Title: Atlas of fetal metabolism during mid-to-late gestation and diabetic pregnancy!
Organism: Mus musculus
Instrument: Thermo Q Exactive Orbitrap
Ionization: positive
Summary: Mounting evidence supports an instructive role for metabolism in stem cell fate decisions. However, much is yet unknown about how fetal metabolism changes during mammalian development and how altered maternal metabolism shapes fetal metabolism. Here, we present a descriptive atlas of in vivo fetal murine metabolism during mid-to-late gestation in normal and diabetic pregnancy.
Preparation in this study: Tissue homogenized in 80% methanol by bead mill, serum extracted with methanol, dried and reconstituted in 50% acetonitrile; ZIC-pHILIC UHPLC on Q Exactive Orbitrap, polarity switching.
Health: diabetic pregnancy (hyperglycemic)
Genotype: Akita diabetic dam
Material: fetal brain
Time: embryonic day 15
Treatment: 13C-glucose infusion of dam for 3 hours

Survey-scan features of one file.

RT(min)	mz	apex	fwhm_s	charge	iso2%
21.88	119.0394	1.3e5	218	-	-
21.88	198.0003	3.3e4	184	-	-
21.88	274.9927	2.9e4	180	-	-
21.88	139.0289	1.5e4	208	-	-
21.88	142.0513	6.1e3	147	-	-
21.88	352.9699	5.6e3	143	-	-
21.88	347.9799	5.5e3	132	-	-
21.88	275.9769	5.0e3	73	-	-
21.88	116.1069	4.5e3	24	-	-
21.88	212.9850	3.6e3	25	-	-
21.88	294.0548	3.6e3	21	-	-
21.93	197.0162	8.1e4	180	-	-
21.93	273.9588	6.0e4	160	-	-
21.93	274.9427	1.8e4	163	-	-
21.93	269.0034	1.7e4	163	-	-
21.93	212.1350	1.6e4	45	-	-
21.93	167.0461	1.0e4	222	-	-
21.93	419.9134	7.0e3	142	-	-
21.93	188.0238	6.8e3	198	-	-
21.93	203.0057	6.7e3	150	-	-
21.93	360.9007	5.3e3	140	-	-
21.93	112.0505	5.0e3	24	-	-
21.93	200.9501	5.0e3	122	-	-
21.93	176.1275	4.4e3	59	-	-
21.99	212.0803	2.2e4	94	-	-
21.99	233.9667	1.8e4	170	-	-
21.99	340.9142	1.8e4	163	-	-
21.99	174.0127	7.7e3	153	-	-
21.99	437.9231	7.1e3	139	-	-
21.99	138.0701	6.8e3	167	-	-
21.99	218.9834	6.0e3	147	-	-
21.99	462.1442	4.8e3	66	-	-
21.99	204.1590	4.4e3	129	-	-
21.99	260.9421	4.2e3	104	-	-
22.05	212.0835	5.6e4	188	-	-
22.05	145.0183	2.1e4	226	-	-
22.05	247.9819	1.5e4	160	-	-
22.05	199.9793	9.6e3	153	-	-
22.05	165.0700	7.7e3	174	-	-
22.05	205.1177	5.0e3	66	-	-
22.10	251.9771	2.2e4	173	-	-
22.10	212.0720	2.1e4	56	-	-
22.10	212.1139	2.0e4	52	-	-
22.10	156.0022	1.2e4	157	-	-
22.10	359.9203	9.2e3	153	-	-
22.10	245.0189	7.3e3	153	-	-
22.10	257.9663	6.5e3	153	-	-
22.10	271.0892	5.5e3	76	-	-
22.16	174.0004	2.6e4	163	-	-
22.16	95.0397	1.4e4	170	-	-
22.16	206.1018	5.1e3	191	-	-
22.16	275.9556	5.1e3	122	-	-
22.16	341.9365	4.8e3	87	-	-
22.16	185.1531	4.7e3	91	-	-
22.16	419.8903	4.5e3	115	-	-
22.22	212.1167	1.4e4	41	-	-
22.22	191.0269	5.8e3	115	-	-
22.22	175.1072	4.3e3	100	-	-
22.27	450.0087	7.7e3	150	-	-
22.27	200.9313	7.5e3	121	-	-
22.27	203.9929	7.3e3	150	-	-
22.27	321.9113	6.2e3	160	-	-
22.27	300.2003	5.6e3	208	-	-
22.27	125.0191	5.3e3	153	-	-
22.27	288.1945	4.6e3	52	-	-
22.34	250.9931	3.6e4	166	-	-
22.34	142.0051	2.4e4	163	-	-
22.34	215.9727	1.5e4	153	-	-
22.34	257.1517	1.2e4	14	-	-
22.34	198.9610	7.8e3	146	-	-
22.34	437.8966	7.1e3	147	-	-
22.34	155.9896	6.9e3	157	-	-
22.34	219.9704	6.4e3	146	-	-
22.34	118.0054	5.9e3	150	-	-
22.34	232.1172	4.8e3	45	-	-
22.34	390.8754	4.4e3	62	-	-
22.34	96.0237	4.1e3	21	-	-
22.34	180.1013	3.6e3	21	-	-
22.39	166.0456	8.4e4	219	-	-
22.39	121.0186	3.0e4	212	-	-
22.39	163.0288	2.3e4	215	-	-
22.39	140.0207	7.1e3	167	-	-
22.39	375.9236	6.1e3	143	-	-
22.39	100.0244	5.3e3	153	-	-
22.39	188.0913	5.1e3	153	-	-
22.39	112.0756	4.2e3	66	-	-
22.45	166.0639	2.2e4	204	-	-
22.45	260.9965	9.6e3	160	-	-
22.45	143.0480	8.5e3	170	-	-
22.45	159.0071	7.8e3	167	-	-
22.45	212.0685	6.4e3	34	-	-
22.45	224.0747	5.5e3	38	-	-
22.45	223.9535	5.3e3	24	-	-
22.45	124.0036	5.1e3	143	-	-
22.45	104.0988	3.9e3	28	-	-
22.51	157.0279	1.4e4	184	-	-
22.51	168.0432	1.2e4	219	-	-
22.51	164.0241	5.5e3	122	-	-
22.51	111.0804	4.8e3	52	-	-
22.51	199.0137	4.6e3	28	-	-
22.56	212.0143	6.1e4	51	-	-
22.56	140.9966	1.8e4	226	-	-
22.56	195.9765	1.6e4	160	-	-
22.56	282.9718	1.3e4	146	-	-
22.56	261.9448	9.3e3	153	-	-
22.56	304.9355	8.1e3	153	-	-
22.56	182.0283	5.3e3	108	-	-
22.56	143.0698	5.3e3	184	-	-
22.56	186.0355	4.8e3	28	-	-
22.62	139.0174	1.4e5	194	-	-
22.62	164.0663	1.4e5	194	1	-
22.62	182.0230	6.5e4	219	-	-
22.62	212.1768	6.0e4	28	-	-
22.62	141.0504	4.9e4	191	-	-
22.62	122.0061	4.7e4	160	-	-
22.62	137.9834	4.6e4	163	-	-
22.62	97.9915	4.5e4	184	-	-
22.62	102.0551	2.9e4	660	-	-
22.62	212.0528	2.3e4	65	-	-
22.62	96.9574	1.6e4	160	-	-
22.62	163.0323	1.6e4	163	-	-
22.62	197.0083	1.4e4	142	-	-
22.62	239.9631	1.4e4	142	-	-
22.62	125.0376	1.3e4	195	-	-
22.62	198.0963	1.2e4	156	-	-
22.62	180.0860	7.4e3	177	-	-
22.62	220.9186	7.3e3	150	-	-
22.62	260.9110	7.2e3	142	-	-
22.62	188.9409	7.0e3	153	-	-
22.62	116.0018	6.4e3	167	-	-
22.62	240.9970	6.0e3	129	-	-
22.62	312.9988	5.1e3	62	-	-
22.68	186.9434	5.0e4	163	-	-
22.68	135.0663	4.9e4	187	-	-
22.68	202.9210	4.4e4	160	-	-
22.68	120.9721	4.2e4	163	1	-
22.68	162.9285	4.1e4	160	-	-
22.68	203.9550	3.5e4	160	-	-
22.68	136.9494	2.3e4	156	-	-
22.68	274.0558	2.2e4	153	-	-
22.68	275.0898	2.2e4	152	-	-
22.68	291.0673	2.1e4	156	-	-
22.68	290.0334	1.8e4	146	-	-
22.68	226.9355	1.8e4	160	-	-
22.68	268.8922	1.3e4	160	-	-
22.68	223.9853	7.1e3	150	-	-
22.68	129.0655	5.3e3	205	-	-
22.73	128.9532	9.1e4	180	-	-
22.73	212.1246	4.7e4	13	-	-
22.73	212.1373	1.9e4	37	-	-
22.73	212.0761	1.7e4	114	-	-
22.73	126.0523	1.4e4	65	-	-
22.73	212.1108	1.4e4	71	-	-
22.73	202.0678	1.2e4	163	-	-
22.73	356.0044	1.1e4	100	-	-
22.73	296.0501	1.0e4	44	-	-
22.73	162.0755	9.8e3	208	-	-
22.79	212.0617	8.3e4	78	-	-
22.79	214.0982	7.4e4	221	-	-
22.79	212.1048	5.9e4	222	-	-
22.79	212.1026	4.9e4	235	-	-
22.79	212.1746	4.8e4	33	-	-
22.79	256.0579	4.4e4	176	-	-
22.79	215.0933	4.0e4	218	-	-
22.79	212.1079	2.6e4	214	-	-
22.79	374.9017	2.3e4	173	-	-
22.79	394.3511	2.2e4	20	-	-
22.79	212.0326	1.7e4	176	-	-
22.79	482.4029	1.7e4	16	-	-
22.79	212.1337	1.5e4	54	-	-
22.79	173.1279	1.4e4	218	-	-
22.79	166.9744	1.2e4	78	-	-
22.79	421.1716	1.1e4	27	-	-
22.79	267.1708	9.3e3	16	-	-
22.79	340.0398	8.2e3	27	-	-
22.84	432.2361	1.2e5	20	1	-
22.84	212.0837	7.5e4	61	-	-
22.84	327.0066	6.1e4	23	-	-
22.84	212.0860	6.0e4	40	-	-
22.84	212.0109	5.6e4	20	-	-
22.84	332.2779	5.0e4	16	-	-
22.84	304.2469	4.8e4	23	-	-
22.84	318.2988	3.3e4	20	-	-
22.84	288.2520	3.2e4	20	-	-
22.84	346.9804	3.1e4	169	-	-
22.84	258.2053	2.9e4	20	-	-
22.84	423.2472	2.8e4	26	-	-
22.84	418.8913	2.2e4	173	-	-
22.84	378.8989	2.1e4	173	-	-
22.84	331.0006	2.0e4	20	-	-
22.84	249.1843	1.9e4	20	-	-
22.84	350.3249	1.9e4	16	-	-
22.84	306.2987	1.9e4	20	-	-
22.84	348.3093	1.8e4	16	-	-
22.84	438.3770	1.8e4	20	-	-
22.84	268.1894	1.6e4	16	-	-
22.84	452.8793	1.5e4	23	-	-
22.84	246.1953	1.5e4	13	-	-
22.84	284.1956	1.4e4	34	-	-
22.84	257.2210	1.4e4	16	-	-
